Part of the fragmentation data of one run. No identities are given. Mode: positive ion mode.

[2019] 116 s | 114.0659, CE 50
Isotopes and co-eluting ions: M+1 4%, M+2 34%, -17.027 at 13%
44.0495 100
46.9036 16
114.0660 85

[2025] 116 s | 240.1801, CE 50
61.2331 87
94.9327 92
96.6418 100
147.2576 79
187.2007 87

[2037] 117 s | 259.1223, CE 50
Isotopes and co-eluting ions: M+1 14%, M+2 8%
51.0846 16
72.9065 19
91.1855 17
97.2829 18
97.8403 19
118.6981 18
167.0725 100

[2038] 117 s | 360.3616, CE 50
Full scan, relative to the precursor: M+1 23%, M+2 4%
51.0903 27
58.0650 50
78.5367 21
91.0543 100
109.5550 22
360.3646 82

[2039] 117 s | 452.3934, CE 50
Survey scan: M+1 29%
89.0596 100
113.1121 86
255.2460 78
396.4021 86

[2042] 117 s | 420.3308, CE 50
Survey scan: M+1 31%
56.3902 91
60.6308 83
112.0451 100
262.1404 83

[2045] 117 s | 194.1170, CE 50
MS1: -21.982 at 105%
58.0650 25
107.0492 22
135.0442 100
184.9111 10
194.1183 46

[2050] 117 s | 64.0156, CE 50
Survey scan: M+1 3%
40.6898 100
43.3775 98
45.7728 85

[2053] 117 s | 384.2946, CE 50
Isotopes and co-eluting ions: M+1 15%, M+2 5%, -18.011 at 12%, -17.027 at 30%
50.0273 74
59.0490 99
59.9550 71
163.1658 100

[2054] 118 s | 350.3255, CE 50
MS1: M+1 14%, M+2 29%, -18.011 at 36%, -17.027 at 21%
72.2402 83
98.3487 80
107.4692 92
235.6278 82
296.0797 100

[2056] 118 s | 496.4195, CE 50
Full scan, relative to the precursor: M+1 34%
74.1424 71
85.9891 62
89.0597 100
94.2320 57
98.4520 55
100.0505 56

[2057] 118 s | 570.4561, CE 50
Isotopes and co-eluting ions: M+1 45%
89.0596 100
97.8823 58
169.0792 59
193.0170 57

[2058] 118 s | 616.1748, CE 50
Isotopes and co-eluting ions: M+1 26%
67.5505 33
94.2530 32
166.7356 30
201.5531 33
498.1481 100
557.1631 48
616.1799 83

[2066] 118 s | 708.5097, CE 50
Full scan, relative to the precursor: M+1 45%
98.9969 21
106.1095 23
171.9805 21
216.0999 20
221.2347 21
327.0789 82
383.1412 49
439.2020 53
495.2643 100
551.3270 57
607.3856 37

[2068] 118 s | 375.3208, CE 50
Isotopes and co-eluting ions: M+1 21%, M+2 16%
93.3797 87
100.9824 97
213.1351 100

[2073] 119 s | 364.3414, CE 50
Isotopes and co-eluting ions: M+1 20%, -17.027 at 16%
81.8957 100
208.9177 85
213.9088 91

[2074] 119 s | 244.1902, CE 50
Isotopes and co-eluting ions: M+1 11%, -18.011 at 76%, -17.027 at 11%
53.7657 94
54.2024 84
80.7466 100
94.5448 93
118.2570 83

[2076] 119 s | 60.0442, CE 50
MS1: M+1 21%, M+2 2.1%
42.0338 1
43.0178 31
60.0443 100

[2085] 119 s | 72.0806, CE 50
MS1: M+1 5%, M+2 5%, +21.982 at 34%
58.7648 15
72.0808 100

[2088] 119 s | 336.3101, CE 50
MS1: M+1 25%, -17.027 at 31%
127.9192 85
169.1705 89
309.0875 100
315.7511 89

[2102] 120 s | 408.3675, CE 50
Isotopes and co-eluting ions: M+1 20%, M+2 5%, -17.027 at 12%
66.2013 100
70.7468 79
109.2138 98
148.5032 83

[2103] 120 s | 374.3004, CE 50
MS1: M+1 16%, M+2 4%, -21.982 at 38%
133.9502 82
216.8262 86
229.0798 95
245.7198 100

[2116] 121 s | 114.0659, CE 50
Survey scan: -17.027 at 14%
42.0251 11
44.0494 100
114.0662 83

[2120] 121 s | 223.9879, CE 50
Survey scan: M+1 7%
57.2499 87
66.7015 84
81.9996 92
140.3916 100

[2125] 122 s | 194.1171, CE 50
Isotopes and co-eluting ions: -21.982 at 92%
44.0665 11
58.0652 33
107.0492 24
135.0441 100
194.1177 78

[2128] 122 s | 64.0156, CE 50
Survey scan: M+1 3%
40.7678 100
41.4285 75
43.9329 82
46.4907 83

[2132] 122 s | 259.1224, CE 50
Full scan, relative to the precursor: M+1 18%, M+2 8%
98.9324 23
167.0730 100
185.1929 19
186.8661 21
259.1216 39

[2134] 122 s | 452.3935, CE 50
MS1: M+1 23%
89.0596 100
184.7812 64
307.7344 80
308.2513 65

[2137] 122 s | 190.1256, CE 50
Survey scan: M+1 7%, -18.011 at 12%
51.2418 81
171.3585 73
190.1259 100

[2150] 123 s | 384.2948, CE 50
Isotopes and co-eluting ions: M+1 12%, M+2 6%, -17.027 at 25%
51.6963 85
84.1506 96
208.8860 100
321.2184 98

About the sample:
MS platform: Thermo Orbitrap Exploris 240
Sample: run type: blank
Dataset: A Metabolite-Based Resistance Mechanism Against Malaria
